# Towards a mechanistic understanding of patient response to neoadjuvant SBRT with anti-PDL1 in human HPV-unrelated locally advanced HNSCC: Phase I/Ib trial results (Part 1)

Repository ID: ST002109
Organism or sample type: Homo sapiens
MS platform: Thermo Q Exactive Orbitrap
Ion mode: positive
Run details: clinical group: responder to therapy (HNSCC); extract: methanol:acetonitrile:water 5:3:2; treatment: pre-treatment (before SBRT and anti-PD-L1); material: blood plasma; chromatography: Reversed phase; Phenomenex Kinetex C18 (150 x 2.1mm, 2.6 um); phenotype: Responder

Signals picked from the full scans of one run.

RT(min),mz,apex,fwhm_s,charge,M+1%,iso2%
0.78,203.081,6.6e4,7,-,-,-
0.78,419.177,5.9e4,5,-,-,-
0.78,149.027,4.5e4,5,-,-,-
0.78,163.112,3.0e4,3,-,-,-
0.78,373.973,2.9e4,5,-,-,-
0.78,521.118,2.7e4,3,-,-,-
0.78,157.050,2.6e4,5,-,-,-
0.78,144.048,2.5e4,4,-,-,-
0.78,266.138,2.4e4,3,-,-,-
0.78,125.043,2.4e4,4,-,-,-
0.78,129.055,2.3e5,23,-,-,-
0.78,717.060,4.6e4,3,-,-,-
0.80,715.063,7.3e4,5,-,-,-
0.80,711.069,9.1e4,4,-,-,-
0.80,338.050,8.6e4,4,-,-,-
0.80,221.059,7.0e4,4,-,-,-
0.80,177.043,5.4e4,3,-,-,-
0.80,336.053,5.1e4,5,-,-,-
0.80,179.041,5.0e4,4,-,-,-
0.80,709.072,4.6e4,3,-,-,-
0.80,342.044,3.4e4,2,-,-,-
0.80,140.034,2.8e4,4,-,-,-
0.81,340.047,7.5e4,4,-,-,-
0.81,133.968,5.0e4,8,-,-,-
0.81,141.018,3.5e4,3,-,-,-
0.81,129.091,3.1e4,6,-,-,-
0.81,174.995,2.9e4,3,-,-,-
0.81,183.996,2.9e4,3,-,-,-
0.82,337.996,1.0e5,10,-,-,-
0.82,226.128,6.6e4,4,-,-,-
0.82,231.061,6.5e4,3,-,-,-
0.82,119.049,5.2e4,8,-,-,-
0.82,159.029,5.1e4,4,-,-,-
0.82,205.064,4.5e4,2,-,-,-
0.82,403.968,4.3e4,8,-,-,-
0.82,133.050,3.7e4,44,-,-,-
0.82,99.092,3.3e4,5,-,-,-
0.82,339.993,3.2e4,6,-,-,-
0.82,121.065,2.7e4,2,-,-,-
0.83,169.097,1.1e5,3,-,-,-
0.83,172.956,8.7e4,18,-,-,-
0.83,190.988,4.7e4,15,-,-,-
0.83,245.063,4.6e4,6,-,-,-
0.83,174.034,4.3e4,39,-,-,-
0.83,220.954,4.0e4,8,-,-,-
0.83,216.123,3.8e4,13,-,-,-
0.83,379.991,3.6e4,6,-,-,-
0.83,465.968,3.5e4,2,-,-,-
0.83,159.065,3.3e4,8,-,-,-
0.83,205.071,2.9e4,4,-,-,-
0.83,147.044,5.9e4,7,-,-,-
0.83,230.982,5.0e4,41,-,-,-
0.83,205.029,4.4e4,3,-,-,-
0.83,176.030,4.1e4,2,-,-,-
0.83,197.117,3.5e4,14,-,-,-
0.83,389.973,3.0e4,6,-,-,-
0.83,193.097,2.9e4,2,-,-,-
0.85,189.959,7.0e4,32,-,-,-
0.85,174.076,3.3e4,13,-,-,-
0.85,193.034,2.3e5,4,-,-,-
0.85,129.018,1.8e5,5,-,-,-
0.85,147.029,1.6e5,5,-,-,-
0.85,236.998,1.2e5,5,-,-,-
0.85,175.024,1.1e5,5,-,-,-
0.85,281.922,7.1e4,4,-,-,-
0.85,73.066,6.5e4,16,-,-,-
0.85,162.058,5.0e4,13,-,-,-
0.85,335.977,3.9e4,4,-,-,-
0.85,137.071,3.8e4,10,-,-,-
0.85,225.185,3.7e4,11,-,-,-
0.86,242.982,2.2e5,5,-,-,-
0.86,230.990,6.8e4,3,-,-,-
0.86,157.013,3.4e4,3,-,-,-
0.86,139.003,5.6e4,5,-,-,-
0.87,168.013,8.4e4,10,-,-,-
0.87,291.951,5.0e4,7,-,-,-
0.87,219.966,4.9e4,8,-,-,-
0.88,87.045,1.1e5,67,-,-,-
0.88,111.008,3.3e4,3,-,-,-
0.88,133.099,2.9e4,3,-,-,-
0.88,179.107,2.9e4,4,-,-,-
0.88,192.976,5.8e4,13,-,-,-
0.88,129.074,4.4e4,59,-,-,-
0.88,194.975,4.1e4,16,-,-,-
0.88,343.046,2.6e4,3,-,-,-
0.89,81.034,3.1e4,43,-,-,-
0.89,171.065,2.7e4,6,-,-,-
0.90,214.003,1.1e5,14,-,-,-
0.90,190.979,1.0e5,21,-,-,-
0.90,205.086,6.7e4,51,-,-,-
0.90,149.953,5.6e4,16,-,-,-
0.90,196.008,3.3e4,9,-,-,-
0.90,125.043,3.1e4,6,-,-,-
0.91,159.065,3.4e4,14,-,-,-
0.91,224.128,3.2e4,10,-,-,-
0.92,301.141,3.0e4,6,-,-,-
0.94,411.093,2.9e4,5,-,-,-
0.94,150.091,2.8e4,2,-,-,-
0.94,128.951,2.8e5,39,-,-,-
0.94,434.169,1.5e5,52,-,-,-
0.94,169.977,1.4e5,39,-,-,-
0.94,114.972,1.2e5,42,-,-,-
0.94,169.122,7.5e4,59,-,-,-
0.94,173.117,5.8e4,59,-,-,-
0.94,84.960,5.5e4,42,-,-,-
0.94,167.963,4.4e4,16,-,-,-
0.94,146.961,3.9e4,36,-,-,-
0.94,406.138,3.7e4,17,-,-,-
0.94,73.029,3.4e4,38,-,-,-
0.94,202.107,3.2e4,24,-,-,-
0.94,141.102,3.2e4,8,-,-,-
0.94,363.036,3.1e4,15,-,-,-
0.94,193.122,3.0e4,5,-,-,-
0.94,88.113,2.6e4,3,-,-,-
0.94,113.108,2.5e4,2,-,-,-
0.95,153.998,1.0e5,28,-,-,-
0.95,94.546,4.7e4,40,-,-,-
0.95,75.101,4.0e4,14,-,-,-
0.95,121.101,3.8e4,50,-,-,-
0.95,151.950,3.6e4,10,-,-,-
0.95,82.066,3.5e4,22,-,-,-
0.95,89.507,3.0e4,6,-,-,-
0.95,211.133,2.7e4,3,-,-,-
0.95,244.998,2.6e4,6,-,-,-
0.95,166.943,2.6e4,6,-,-,-
0.95,331.284,2.5e4,4,-,-,-
0.95,179.092,2.5e4,5,-,-,-
0.96,161.970,2.5e4,6,-,-,-
0.97,102.014,4.4e4,38,-,-,-
0.97,226.084,3.5e4,7,-,-,-
0.97,130.159,3.2e4,8,-,-,-
0.97,594.158,2.9e4,9,-,-,-
0.97,120.981,3.4e4,8,-,-,-
0.97,182.092,3.0e4,10,-,-,-
0.97,436.166,2.7e4,3,-,-,-
0.97,539.145,2.6e4,3,-,-,-
0.98,237.221,2.8e4,4,-,-,-
0.99,262.038,3.9e4,4,-,-,-
0.99,121.040,2.6e4,5,-,-,-
1.00,137.987,1.8e5,42,-,-,-
1.00,435.170,6.3e4,51,-,-,-
1.00,196.154,6.3e4,30,-,-,-
1.00,162.007,4.2e4,37,-,-,-
1.00,110.072,3.3e4,18,-,-,-
1.00,172.206,3.2e4,17,-,-,-
1.00,141.051,3.2e4,20,-,-,-
1.00,159.102,3.2e4,19,-,-,-
1.00,195.102,3.1e4,13,-,-,-
1.00,201.148,2.9e4,3,-,-,-
1.00,116.002,2.8e4,2,-,-,-
1.00,253.216,2.7e4,9,-,-,-
1.00,172.170,2.6e4,5,-,-,-
1.01,188.092,3.7e4,55,-,-,-
1.03,89.507,3.1e4,7,-,-,-
1.04,411.093,3.2e4,5,-,-,-
1.04,112.062,2.8e4,14,-,-,-
1.04,107.086,2.6e4,2,-,-,-
1.04,157.050,2.2e4,2,-,-,-
1.06,145.035,1.2e5,43,-,-,-
1.06,111.541,2.7e4,5,-,-,-
1.06,163.112,2.7e4,4,-,-,-
1.06,146.060,2.6e4,9,-,-,-
1.06,429.089,2.4e4,2,-,-,-
1.06,185.023,6.1e4,41,-,-,-
1.06,156.991,5.7e4,34,-,-,-
1.06,173.030,5.3e4,41,-,-,-
1.06,165.091,3.7e4,30,-,-,-
1.06,171.065,3.4e4,13,-,-,-
1.06,169.097,2.9e4,17,-,-,-
1.06,359.028,2.8e4,9,-,-,-
1.06,116.002,2.8e4,4,-,-,-
1.06,762.178,2.7e4,3,-,-,-
1.06,181.993,2.4e4,3,-,-,-
1.07,143.040,2.5e5,43,-,-,-
1.07,200.972,1.9e5,48,-,-,-
1.07,223.988,1.1e5,44,-,-,-
1.07,184.986,1.1e5,37,-,-,-
1.07,171.034,9.4e4,40,-,-,-
1.07,111.985,8.3e4,40,-,-,-
1.07,139.988,8.1e4,38,-,-,-
1.07,167.999,6.7e4,44,-,-,-
1.07,126.103,6.3e4,46,-,-,-
1.07,144.982,5.8e4,41,-,-,-
1.07,208.039,5.1e4,45,-,-,-
1.07,482.154,4.2e4,43,-,-,-
1.07,186.981,4.1e4,36,-,-,-
1.07,73.533,3.7e4,13,-,-,-
1.07,216.123,3.6e4,10,-,-,-
1.07,101.035,3.5e4,24,-,-,-
1.07,100.012,3.1e4,11,-,-,-
1.07,174.076,2.8e4,8,-,-,-
1.07,150.055,2.8e4,2,-,-,-
1.07,141.102,2.3e4,4,-,-,-
1.08,130.008,1.9e5,43,-,-,-
1.08,112.018,7.9e4,35,-,-,-
1.08,126.972,7.6e4,46,-,-,-
1.08,97.992,7.0e4,44,-,-,-
1.08,227.983,6.5e4,37,-,-,-
1.08,111.520,6.2e4,40,-,-,-
1.08,141.983,5.4e4,40,-,-,-
1.08,115.964,4.8e4,42,-,-,-
1.08,178.991,3.9e4,39,-,-,-
1.08,137.071,3.2e4,19,-,-,-
1.08,109.065,2.7e4,9,-,-,-
1.08,237.221,2.6e4,2,-,-,-
1.08,174.128,2.4e4,9,-,-,-
1.10,85.077,2.3e5,47,-,-,-
1.10,87.092,7.9e4,49,-,-,-
1.10,89.072,3.0e4,14,-,-,-
1.10,164.067,2.7e4,9,-,-,-
1.10,94.547,2.5e4,7,-,-,-
1.10,88.113,2.5e4,5,-,-,-
1.12,111.021,1.8e5,42,-,-,-
1.12,322.077,4.2e4,9,-,-,-
1.12,510.185,4.0e4,19,-,-,-
1.12,152.036,3.4e4,26,-,-,-
1.12,539.146,3.2e4,16,-,-,-
1.12,613.163,2.5e4,3,-,-,-
1.13,182.058,3.3e4,18,-,-,-
1.13,231.061,2.8e4,2,-,-,-
1.13,208.097,2.4e4,4,-,-,-
1.14,118.065,4.1e4,28,-,-,-
1.14,332.206,3.9e4,16,-,-,-
1.14,241.179,2.8e4,5,-,-,-
1.14,253.216,2.8e4,4,-,-,-
1.15,151.035,2.9e5,42,-,-,-
1.15,345.129,1.2e5,8,-,-,-
1.15,328.102,8.6e4,7,-,-,-
1.15,199.029,5.9e4,41,-,-,-
1.15,153.033,4.5e4,39,-,-,-
1.15,373.160,4.2e4,9,-,-,-
1.15,350.084,3.5e4,6,-,-,-
1.15,131.049,3.1e4,17,-,-,-
1.15,179.107,2.8e4,8,-,-,-
1.15,201.148,2.4e4,6,-,-,-
1.16,730.244,2.5e4,3,-,-,-
1.17,94.066,3.7e4,13,-,-,-
1.17,95.044,5.3e4,45,-,-,-
1.18,129.055,1.9e5,5,-,-,-
1.18,70.030,3.7e4,12,-,-,-
1.18,174.076,2.3e4,2,-,-,-
1.19,126.046,2.8e4,4,-,-,-
1.19,172.170,2.7e4,4,-,-,-
1.20,75.056,2.0e5,69,-,-,-
1.20,150.014,6.3e4,42,-,-,-
1.20,149.953,2.9e4,2,-,-,-
1.20,595.135,2.7e4,9,-,-,-
1.20,197.117,2.7e4,8,-,-,-
1.20,150.055,2.6e4,3,-,-,-
1.20,193.122,2.5e4,8,-,-,-
1.20,143.082,2.2e4,3,-,-,-
1.21,80.025,2.8e4,9,-,-,-
1.21,113.108,2.8e4,17,-,-,-
1.21,148.018,2.0e5,41,-,-,-
1.21,135.003,9.6e4,30,-,-,-
1.21,98.072,6.7e4,58,-,-,-
1.21,154.967,4.2e4,43,-,-,-
1.21,168.016,4.1e4,23,-,-,-
1.21,150.027,3.8e4,40,-,-,-
1.21,75.101,3.8e4,19,-,-,-
1.21,147.076,3.0e4,2,-,-,-
1.21,305.179,3.0e4,8,-,-,-
1.21,88.113,3.0e4,3,-,-,-
1.21,107.086,2.7e4,4,-,-,-
1.21,130.159,2.6e4,6,-,-,-
1.21,117.074,2.6e4,3,-,-,-
1.21,152.107,2.5e4,5,-,-,-
1.21,157.050,2.5e4,4,-,-,-
1.21,103.087,2.4e4,2,-,-,-
1.22,128.019,1.3e5,46,-,-,-
1.22,192.065,2.2e4,4,-,-,-
1.23,510.185,3.2e4,10,-,-,-
1.23,331.284,3.1e4,6,-,-,-
1.23,237.221,2.4e4,10,-,-,-
1.25,69.071,2.9e4,20,-,-,-
1.25,167.081,2.6e4,3,-,-,-
1.25,101.080,4.1e4,24,-,-,-
1.25,118.032,2.9e4,6,-,-,-
1.25,179.107,2.9e4,9,-,-,-
1.25,169.046,2.7e4,5,-,-,-
1.25,143.082,2.6e4,3,-,-,-
1.25,200.201,2.5e4,11,-,-,-
1.25,269.107,2.3e4,3,-,-,-
1.26,667.176,3.5e4,18,-,-,-
1.26,227.164,3.5e4,34,-,-,-
1.26,762.179,3.0e4,14,-,-,-
1.26,172.206,2.7e4,8,-,-,-
1.26,133.101,2.6e4,5,-,-,-
1.27,176.013,1.2e5,41,-,-,-
1.27,324.217,8.9e4,41,-,-,-
1.27,112.062,2.7e4,7,-,-,-
1.27,163.112,2.7e4,8,-,-,-
1.27,211.133,2.7e4,8,-,-,-
1.27,263.149,2.5e4,5,-,-,-
1.27,208.097,2.5e4,3,-,-,-
1.27,209.092,6.3e4,20,-,-,-
1.27,389.973,3.6e4,12,-,-,-
1.27,209.154,3.5e4,33,-,-,-
1.27,357.066,3.4e4,25,-,-,-
1.27,203.053,3.1e4,9,-,-,-
1.27,227.022,3.1e4,4,-,-,-
1.27,436.166,3.1e4,4,-,-,-
1.27,172.019,2.6e4,5,-,-,-
1.28,374.098,3.3e4,31,-,-,-
1.29,171.993,2.1e5,37,-,-,-
1.29,129.055,2.1e5,3,-,-,-
1.29,202.029,4.6e4,36,-,-,-
1.29,202.107,3.4e4,23,-,-,-
1.29,109.065,2.9e4,12,-,-,-
1.29,117.074,2.7e4,3,-,-,-
1.29,613.163,2.6e4,3,-,-,-
1.29,360.151,1.0e5,26,-,-,-
1.29,85.040,3.7e4,57,-,-,-
1.29,195.102,3.4e4,11,-,-,-
1.29,101.035,2.9e4,11,-,-,-
1.29,215.164,2.7e4,5,-,-,-
1.30,176.972,2.1e5,37,-,-,-
1.30,99.056,1.6e5,66,-,-,-
1.30,117.055,1.4e5,66,-,-,-
1.30,167.070,6.4e4,63,-,-,-
1.30,69.034,5.6e4,58,-,-,-
1.30,337.075,5.0e4,24,-,-,-
1.30,109.029,4.5e4,54,-,-,-
1.30,110.009,4.1e4,40,-,-,-
1.30,212.092,3.3e4,34,-,-,-
1.30,594.158,3.2e4,18,-,-,-
1.30,269.247,3.1e4,19,-,-,-
1.30,301.141,3.0e4,16,-,-,-
1.30,110.072,2.8e4,7,-,-,-
1.30,595.136,2.7e4,5,-,-,-
1.30,172.170,2.7e4,3,-,-,-
1.30,185.092,2.5e4,4,-,-,-
1.30,224.063,2.1e5,69,-,-,-
1.30,111.044,1.2e5,67,-,-,-
1.30,101.060,1.0e5,68,-,-,-
1.30,197.117,2.9e4,9,-,-,-
1.31,120.024,2.0e5,42,-,-,-
1.31,161.970,3.5e4,15,-,-,-
1.31,129.091,3.2e4,26,-,-,-
1.31,73.533,3.2e4,3,-,-,-
1.31,190.993,3.0e4,11,-,-,-
1.31,658.225,2.9e4,8,-,-,-
1.31,150.055,2.8e4,3,-,-,-
1.31,126.046,2.6e4,2,-,-,-
1.32,88.024,1.4e5,44,-,-,-
1.32,81.071,5.7e4,65,-,-,-
1.34,143.082,2.5e4,3,-,-,-
1.34,100.025,4.5e4,48,-,-,-
1.35,148.977,1.6e5,36,-,-,-
1.35,102.971,5.4e4,40,-,-,-
1.35,122.020,5.4e4,43,-,-,-
1.35,182.058,3.3e4,5,-,-,-
1.35,166.943,3.3e4,12,-,-,-
1.35,174.128,2.5e4,2,-,-,-
1.35,89.072,2.5e4,4,-,-,-
1.35,176.030,2.4e4,3,-,-,-
1.36,130.967,9.4e4,39,-,-,-
1.36,168.055,2.3e4,2,-,-,-
1.36,100.012,4.2e4,10,-,-,-
1.36,169.097,2.7e4,5,-,-,-
1.36,253.216,2.7e4,5,-,-,-
1.37,186.956,2.1e5,35,-,-,-
1.37,99.513,7.5e4,42,-,-,-
1.37,297.242,3.6e4,18,-,-,-
1.37,80.025,3.4e4,7,-,-,-
1.37,150.077,3.0e4,5,-,-,-
1.37,113.096,3.0e4,19,-,-,-
1.37,178.086,3.0e4,4,-,-,-
1.37,130.159,2.9e4,2,-,-,-
1.37,205.107,2.9e4,3,-,-,-
1.38,82.538,1.5e5,47,-,-,-
1.38,204.967,4.0e4,30,-,-,-
1.38,146.060,3.0e4,8,-,-,-
1.38,730.244,2.5e4,3,-,-,-
1.38,100.511,2.4e4,2,-,-,-
1.39,125.043,2.9e4,3,-,-,-
1.39,215.164,2.5e4,3,-,-,-
1.39,79.019,2.0e5,45,-,-,-
1.39,125.024,3.2e4,7,-,-,-
1.40,162.998,3.8e4,27,-,-,-
1.40,167.977,3.3e4,11,-,-,-
1.40,137.071,3.0e4,17,-,-,-
1.40,237.221,3.0e4,3,-,-,-
1.40,613.163,2.6e4,4,-,-,-
1.41,75.045,2.5e4,3,-,-,-
1.41,168.055,3.0e4,2,-,-,-
1.43,139.982,2.1e5,27,-,-,-
1.43,141.066,4.6e4,9,-,-,-
1.43,156.966,4.4e4,35,-,-,-
1.43,667.176,3.3e4,11,-,-,-
1.43,131.974,9.4e4,48,-,-,-
1.43,168.016,2.9e4,7,-,-,-
1.43,107.086,2.7e4,5,-,-,-
1.44,71.050,3.9e4,42,-,-,-
1.44,150.055,3.4e4,6,-,-,-
1.44,315.093,1.2e5,30,-,-,-
1.44,135.081,7.7e4,66,-,-,-
1.44,135.117,3.6e4,30,-,-,-
1.44,201.148,3.2e4,8,-,-,-
1.44,146.060,3.2e4,5,-,-,-
